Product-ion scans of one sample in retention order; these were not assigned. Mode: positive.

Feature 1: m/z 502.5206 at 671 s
strong (>30%): 121.0937 149.0567 197.1784 222.1491 227.0040 233.0702 266.0346 269.0976 283.1767 287.2060 296.0789 301.9630 313.3517 333.1894 340.7612 388.9480 412.4104 431.8542 433.8165 437.3445 438.3499 445.3860 457.3839 458.1975 459.3090 463.2891 478.0709 482.5323 485.4649 499.4202 500.4117 500.4904
medium (5-30%): 228.0065 499.3721

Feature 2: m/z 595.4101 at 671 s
strong (>30%): 97.0909 133.1292 153.1342 156.1134 170.1475 179.2179 187.1010 244.1819 259.1725 263.2894 283.3341 313.3492 314.3468 318.1785 327.1252 330.6510 337.2458 337.3570 383.4022 493.6682 495.1195 509.3947 525.4160 526.4240 547.4010 557.5836 562.4860 565.0043 575.6290 575.7081 576.6368 591.6339 593.5198 593.6044 593.6392 593.8054

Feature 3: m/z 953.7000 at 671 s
strong (>30%): 522.7192
medium (5-30%): 205.1627 273.1442 349.2884 368.1313 390.3522 441.4805 517.4387 523.7260 532.5670 534.4725 536.5006 537.4199 541.3466 545.4426 549.5027 681.5895 683.5851 754.7896 811.7429 813.7600 814.2395 815.7160 816.7174 817.7319 818.7271 822.7815 827.7689 841.7929 911.4743 922.5682 948.8153 950.8412 950.9474 951.8640 951.9017

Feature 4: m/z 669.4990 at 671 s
strong (>30%): 283.3289 605.6380 667.5574
medium (5-30%): 106.9756 136.1471 227.0039 243.2345 256.1922 261.1722 295.0081 310.3857 311.3686 312.3662 327.3231 332.2595 360.2401 360.3156 380.0032 384.9585 401.9383 410.4245 431.0523 439.3632 441.3844 463.3705 483.4507 536.5882 537.5982 538.0879 585.6664 598.5416 638.5302 639.6118 667.1388

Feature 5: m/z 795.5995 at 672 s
strong (>30%): 226.9506 313.2767 497.3090 498.3112 539.3159 540.3168 793.5490
medium (5-30%): 137.0987 158.9609 203.1784 229.1430 301.2165 305.1921 314.2802 321.2462 337.2727 365.2579 375.2521 375.8073 475.3235 499.3152 538.3267 541.3287 594.5084 613.4839 614.4908 615.4989 631.4932 634.4948 724.6191 727.4608 728.4537 791.4364 791.5770 791.9847 792.5470

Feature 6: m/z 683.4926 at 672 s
strong (>30%): 169.1616 177.1122 179.1730 232.0990 281.1150 287.2126 369.3398 383.1523 406.2512 427.2252 497.3126 515.3140 613.3284 615.3503 663.4547 679.4546 680.4612 680.5023 681.3896 681.4504 681.6039 681.8793
medium (5-30%): 149.1164 183.0584 193.1297 244.2022 388.2596 391.2136 428.2323 469.3282 494.2729 500.7747 519.2919 662.5699 667.5317

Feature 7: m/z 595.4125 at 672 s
strong (>30%): 254.2851 263.2415 313.2703 314.2743 320.8699 337.2679 456.3041 525.2855 575.4974 593.3253
medium (5-30%): 109.1014 125.1315 135.1187 156.0717 173.0788 184.8882 189.1684 221.2303 226.9445 245.2355 253.8760 266.1538 331.2790 338.3193 367.0643 409.3330 469.2549 492.5536 507.3593 515.2418 526.2872 529.3253 592.4204 592.4872 593.3962 593.6307

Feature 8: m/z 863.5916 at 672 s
strong (>30%): 795.5574 796.5637 861.5659
medium (5-30%): 131.0126 156.8233 206.1273 226.9491 230.1450 247.0931 293.2087 313.2785 323.1450 337.2690 362.2389 362.9285 385.2310 389.8413 442.3015 467.3726 468.3976 497.3016 519.3055 537.2918 537.3380 539.3187 588.5368 605.8954 755.3447 797.5039 797.5710 816.5813 817.5457 818.5444 859.5471 860.5533 860.6705

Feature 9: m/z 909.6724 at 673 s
strong (>30%): 226.9537 362.9229 455.3089 494.5701 522.6021 523.6024 707.4319 709.4470 838.5709 859.5496 906.6752 907.6089
medium (5-30%): 245.1019 259.0810 295.1509 341.2068 358.2212 373.1125 427.2975 430.9059 480.5526 525.6187 566.8892 577.2798 634.8745 708.4307 717.4346 770.8548 771.4808 837.5706 837.5922 839.5728 861.5596 906.5863 906.6146 907.5333

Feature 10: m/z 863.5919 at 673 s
strong (>30%): 795.5580 796.5612 860.5387 860.6424 861.5659 863.5896
medium (5-30%): 129.0909 154.1292 165.0900 226.9476 276.1136 295.2394 357.2352 386.1497 441.2988 442.3075 498.3160 537.2970 538.3029 539.3210 540.3264 565.4043 625.3666 631.4818 651.4042 653.3888 795.1194 797.5543 800.5035 817.5390 818.5530 819.5562 832.1157 859.5414 860.6044 861.8343

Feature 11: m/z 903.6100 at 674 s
strong (>30%): 226.9527 227.1988 362.9286 555.3174 707.4373 708.4343 709.4376 837.5687 838.5670 859.5593 860.5574 901.6765
medium (5-30%): 158.9611 259.0797 299.0685 325.1514 341.2086 349.2326 428.2583 455.2829 498.3249 521.2986 537.3167 556.3109 563.3187 583.2378 647.4213 695.4502 745.4357 770.8467 795.5485 899.6321 900.5134 900.5782 900.6285 901.5714

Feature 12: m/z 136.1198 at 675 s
strong (>30%): 121.0889
medium (5-30%): 73.0709 106.0641 107.0718 108.1348 118.0613 120.0802 121.1142 122.1008 134.0979 134.1191

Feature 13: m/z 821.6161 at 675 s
strong (>30%): 142.9422 257.0994 523.3256 817.5419 818.5440 819.5433 819.6506
medium (5-30%): 109.0990 137.0941 159.1216 199.1682 222.1087 226.9865 243.1044 247.2377 253.1062 254.1713 275.1025 311.2072 405.2292 475.3216 489.8944 499.1331 501.3339 524.3336 537.3160 539.3144 545.3794 556.8748 569.3290 598.3938 650.1321 778.8256 785.5479 806.7581 817.6994

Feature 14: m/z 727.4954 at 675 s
strong (>30%): 341.2074 357.2038 359.2188 415.2802 417.2084 458.2857 588.5262 685.4335 686.4451 711.5434 725.5574 725.9069
medium (5-30%): 111.0865 192.0693 213.1100 235.1098 245.0612 283.1068 289.7202 315.1014 341.2873 343.2161 358.1939 375.1828 419.2348 484.9525 502.2987 522.8392 528.4777 582.8836 625.4556 657.3674 662.4778 683.4230 724.5870 725.4276

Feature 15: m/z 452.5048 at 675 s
strong (>30%): 141.1281 155.1385 175.0239 184.8936 185.1534 228.2330 229.2372 256.2816 257.2683 300.9731 310.3058 324.3622 365.8722 367.1673 385.1670 402.2627 413.2682 434.2658 448.1999 450.2810 450.3550 450.4765

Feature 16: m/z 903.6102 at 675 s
strong (>30%): 226.9491 563.3089 707.4290 708.4364 837.5681 838.5841 859.5553
medium (5-30%): 147.0800 163.1043 227.2021 235.2074 247.2151 259.0731 281.0629 365.2102 429.1642 430.9102 455.3138 456.2766 456.3167 469.3335 498.8917 519.2195 522.6002 523.5856 537.2965 555.3071 556.3047 636.4058 838.4635 839.6179 857.5143 860.5573 885.5381 899.7018 901.5892

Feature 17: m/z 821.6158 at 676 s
strong (>30%): 339.2905 539.3155 817.5109 819.5568
medium (5-30%): 131.0445 145.0480 149.1358 210.1575 221.1903 222.0968 243.9473 245.1172 288.2318 294.9591 326.2786 336.9270 341.3072 347.0863 376.2577 429.1641 438.2887 441.3014 453.2986 477.1974 499.3641 523.3214 540.3234 541.3071 581.4960 627.3279 648.8743 661.4742 668.9513 699.4797 755.4564 818.5599

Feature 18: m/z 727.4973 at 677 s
strong (>30%): 181.9482 211.2059 226.9583 227.2053 242.9321 247.1681 252.8710 261.1847 284.1623 297.0508 304.1537 306.1870 332.3119 359.2173 379.2752 390.8594 399.3069 416.4040 423.4332 449.3589 453.3452 504.3252 524.6241 588.5317 592.8019 615.8094 630.4265 647.3496 657.3545 685.4279 686.4272 705.5129 723.5270 725.3990 725.5992 725.9479

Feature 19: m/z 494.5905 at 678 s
strong (>30%): 130.1597 141.1679 156.1434 185.1286 226.9523 242.2879 257.0970 302.2578 309.2159 310.2419 361.1028 451.3720 452.4806 453.4859 454.7772 455.3100 455.3502 491.5216 492.3269 492.5446
medium (5-30%): 149.0188 241.1918 243.2852 261.1294 289.2421 291.0621 359.1507 425.1167 425.1700 425.2439 425.3588 447.0116 453.6831 456.1330 457.3107 485.1923

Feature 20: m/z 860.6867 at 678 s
strong (>30%): 227.2012 441.2983 793.5344 795.5512 796.5685 858.5736
medium (5-30%): 184.0392 195.1169 247.2036 291.2292 309.2159 315.1607 316.1151 320.8591 339.0075 339.2951 343.2226 408.2056 432.4711 433.2660 456.3357 484.3555 522.5934 587.2231 601.3428 670.4790 730.3596 773.3471 773.4963 773.5171 775.4830 794.5537 795.0886 828.5980 858.4966 858.6284

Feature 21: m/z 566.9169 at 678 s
strong (>30%): 224.2364 226.9529 236.2380 362.9276 548.5402 565.3604
medium (5-30%): 97.1031 150.0651 155.1059 158.9636 192.1129 237.2429 254.2441 261.1294 264.2712 294.9345 294.9789 295.7449 296.2070 296.3269 321.3440 321.8506 420.2569 430.9096 431.9121 447.2514 458.9578 493.2856 528.3437 529.8220 536.3224 536.5838 549.5453 563.2538 565.2897 565.3282

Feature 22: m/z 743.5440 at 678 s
strong (>30%): 116.0713 129.9895 135.0073 143.1107 151.1199 155.0885 158.9706 203.1277 231.0962 246.1769 265.9662 299.1869 313.1998 336.9299 362.9314 368.2538 380.3872 406.3384 416.0093 420.2651 430.9186 461.2881 469.2667 469.9350 477.2310 495.2630 503.2432 546.4752 570.4544 678.6285 693.9164 741.4659 741.5456 741.6019 741.6468 741.8004

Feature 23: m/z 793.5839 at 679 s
strong (>30%): 497.3067 537.3032 538.2963
medium (5-30%): 151.1491 183.1331 198.1466 201.0786 226.9466 227.0845 261.2159 277.1713 285.2188 313.2738 314.2797 319.2239 388.8484 423.2799 424.2264 434.2807 497.3589 498.3126 499.3051 499.3490 530.3390 539.3108 597.4207 609.4296 631.4830 644.4598 727.4669 728.4602 729.4395 790.4186 790.5035 791.4351 791.6632

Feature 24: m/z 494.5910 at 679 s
strong (>30%): 226.9506 242.2884 270.3338 301.2447 362.9260 452.4817 453.4838 455.3112 491.2940
medium (5-30%): 127.0368 149.0284 177.1116 184.8929 200.1965 204.0578 210.7831 230.1622 240.2715 241.2749 255.1988 257.1529 283.1492 289.1983 307.1581 375.2931 378.2206 396.1429 424.2346 456.3131 457.1218 470.8752 490.2978 491.7925 492.5397 492.7416 492.7858

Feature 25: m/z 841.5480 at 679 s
strong (>30%): 773.5120 774.5148
medium (5-30%): 162.1445 206.0636 226.9511 294.9430 299.0713 362.9192 420.4073 493.2745 494.2729 522.3190 522.3596 523.3109 525.3422 566.8713 694.4479 695.4391 774.1985 775.5228 795.4837 796.4867 799.4999 838.5911 839.4752 839.6005 839.6843
weak (<5%): 84.9545 228.1412 265.1410 430.9073 634.8779 704.4854 806.5662 837.5716 838.7017

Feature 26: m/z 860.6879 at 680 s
strong (>30%): 793.5384 794.5428
medium (5-30%): 158.9639 189.0500 227.1993 228.2155 248.2068 289.1301 291.2364 320.9656 331.2271 332.1874 438.4974 439.5182 441.2938 442.3000 443.2989 456.3139 469.3261 492.2073 513.3447 539.3049 611.3664 612.3852 691.4424 720.4500 774.4698 774.5199 775.4860 792.4752 792.8449 795.5411 817.5456 857.6357 857.8490 858.7817

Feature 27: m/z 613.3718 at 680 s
strong (>30%): 177.1116 208.2056 236.2360 252.2703 270.9819 297.2555 305.1736 333.3380 342.9531 357.2147 360.1766 427.3549 464.3481 481.2607 489.3818 492.5738 493.5547 499.9583 530.3848 544.3137 548.5359 549.8752 550.5393 552.3508 554.4713 569.4366 570.4571 580.3333 584.3763 593.3618 610.3673 610.5057 610.6358 611.3392 611.4144 611.6370

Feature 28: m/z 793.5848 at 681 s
strong (>30%): 226.9534 497.3076 537.3022 791.5726
medium (5-30%): 123.0478 128.0752 130.1620 183.1379 227.9553 229.1525 230.1566 283.2000 294.9347 313.2740 319.2246 362.9240 373.1729 429.1799 498.3153 499.3112 524.8283 538.3064 539.3087 592.5345 610.5082 618.5144 623.3463 631.4919 632.4917 727.4616 728.4668 734.5820 789.5950 790.2586 790.5669 791.5290

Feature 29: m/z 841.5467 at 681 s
strong (>30%): 773.5143 774.5151
medium (5-30%): 135.1161 158.9643 204.0525 226.9506 227.2019 243.0930 251.1879 259.0928 279.1330 294.9450 341.3157 384.1766 427.2788 438.4983 493.2812 521.3048 522.3243 523.6165 525.3349 556.3903 695.4445 702.8577 707.4367 770.8635 771.4906 772.4773 775.5166 795.4986 799.5325 837.5655 838.5704 839.4865 839.5774 841.5428

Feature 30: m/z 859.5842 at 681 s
strong (>30%): 227.2032 793.5418 794.5397
medium (5-30%): 107.9836 156.0366 226.9518 232.1017 243.9438 272.2219 273.2077 301.0899 341.2033 421.1510 422.3401 438.4992 441.2930 442.2903 446.8941 470.3192 493.2683 497.3025 498.3190 519.2955 653.4174 690.4044 691.4304 713.4455 773.5018 790.5175 795.5414 855.6139 855.7265 856.5820 857.4836 857.5457 857.9672

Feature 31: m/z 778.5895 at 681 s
strong (>30%): 774.5136 775.5186
medium (5-30%): 159.1263 216.9258 218.1584 233.1517 238.1056 259.1751 265.9586 297.1017 310.2456 321.2336 339.2948 362.9240 393.1909 416.1313 439.5106 445.4526 471.0402 492.3098 493.2860 494.2796 494.3049 500.3375 521.3425 523.3010 549.6151 552.4493 583.3726 593.4841 707.6008 712.4786 775.4557 776.4637 776.5427 776.9152

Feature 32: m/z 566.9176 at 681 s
strong (>30%): 158.9639 226.9528 236.2370 362.9257 430.9083 548.5361 549.5422
medium (5-30%): 90.9796 147.1449 227.9523 237.2422 238.2530 254.2477 264.2741 265.9628 282.3134 285.2361 294.9440 309.1391 313.1789 375.2553 437.2305 489.4444 496.2646 500.4043 510.5617 511.5477 521.5969 522.5252 529.3324 529.4651 530.5342 550.5483 564.4856 565.3224 565.4158

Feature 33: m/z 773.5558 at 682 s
strong (>30%): 771.4857
medium (5-30%): 95.0865 158.9652 184.0692 226.9538 227.1972 227.9568 277.2020 313.2795 337.2760 352.9192 353.2696 354.9030 363.9449 407.1698 430.9177 471.2912 493.2768 494.2847 498.9029 506.0825 519.2871 521.3079 522.5386 522.5915 566.8862 591.4996 592.5007 609.5146 634.8723 702.8691 703.5464 770.6183 770.8390 771.5953 771.6610

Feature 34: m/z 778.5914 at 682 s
strong (>30%): 109.1017 140.0475 148.0879 156.0791 167.0075 176.9798 218.1057 226.9524 228.1028 252.2458 266.9820 313.2825 356.2237 358.2131 394.3048 405.3210 437.1895 438.5093 443.2930 480.3623 495.2994 508.9917 523.5892 596.9023 615.5012 636.4756 643.5278 652.4217 721.5635 743.3615 759.7546 774.5157 775.4209 775.5192 776.4719 776.5648

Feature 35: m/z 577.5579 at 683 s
strong (>30%): 293.2598 294.2608
medium (5-30%): 157.0899 164.9210 200.0901 270.9795 275.1087 281.1682 306.9011 361.2207 418.2288 441.3053 492.5529 505.4337 506.4541 507.4038 533.3232 535.3561 536.5789 558.5401 574.5360 575.1986 575.2701 575.3704 575.4384 575.5079
weak (<5%): 109.1010 168.1357 254.2786 256.2687 283.2573 296.3240 363.1599 544.3293

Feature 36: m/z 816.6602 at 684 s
strong (>30%): 227.1997 497.3028
medium (5-30%): 121.0694 150.1281 158.9671 160.9183 167.1101 184.1769 226.9535 228.2053 243.0862 247.1991 260.2171 291.2337 301.2175 313.2710 319.2246 339.2928 343.2230 356.3433 362.8936 523.3273 524.4225 537.2993 538.2931 561.3020 637.6246 651.8770 654.4857 656.4877 665.3885 747.4019 796.5769 813.5872 814.5532 815.0683

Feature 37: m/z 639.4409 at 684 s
strong (>30%): 283.2628 311.2962 569.3141 636.4265 637.4029 637.5141
medium (5-30%): 109.1009 135.1138 151.1346 162.0966 165.1329 200.9492 218.0789 226.9530 231.0751 232.9754 241.1548 247.0957 261.2517 296.1866 297.2045 301.1761 339.2202 373.1959 379.9257 463.3332 465.1938 534.6052 557.3338 569.4601 570.3087 575.1356 607.8695 635.4711 636.4997 637.3439

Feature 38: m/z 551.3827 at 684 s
strong (>30%): 254.2852 278.2825 481.2623 482.2639 508.5410 549.3417 549.4366
medium (5-30%): 96.0979 148.1094 150.1383 186.0855 194.1842 243.1364 260.2428 263.0041 268.3064 269.2132 282.1361 282.3079 295.1670 339.3191 477.2051 481.1162 505.5223 513.3051 516.5196 531.5168 532.5874 536.5178 548.3524 548.4446 548.5285 548.5878 549.1345 549.3767 549.8481

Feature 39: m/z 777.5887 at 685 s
strong (>30%): 158.9625 223.0656 227.2001 229.2070 313.2732 314.2762 371.1038 444.1983 446.1336 545.4085 602.5477 617.5104 643.5277 706.5785 759.4346 773.5183 773.5883 774.5092 774.5955 775.5095 775.5456 775.5846 775.6508
medium (5-30%): 191.1823 203.1791 216.9231 228.1389 297.0835 360.0267 517.3211 519.1556 578.1275 611.5060 624.8531 643.1088 728.5983

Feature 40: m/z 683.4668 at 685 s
strong (>30%): 148.9292 169.0528 226.9443 230.1267 246.0899 284.2997 292.1397 309.2759 311.2997 337.2739 346.0268 353.0874 370.3651 374.2350 404.3522 405.2534 411.1785 423.3716 436.3370 447.9072 455.3595 494.4539 522.6068 584.4742 597.6219 631.6157 632.5812 659.4387 663.5737 679.5801 680.4144 680.4637 680.5544 681.4607 681.5771 681.8668

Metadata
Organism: Cyanobacteria
Acquired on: maXis
Preparation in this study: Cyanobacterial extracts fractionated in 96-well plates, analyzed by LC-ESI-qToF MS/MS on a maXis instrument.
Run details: method: LC-ESI-qToF MS/MS, maXis
Title: Cyanobacteria
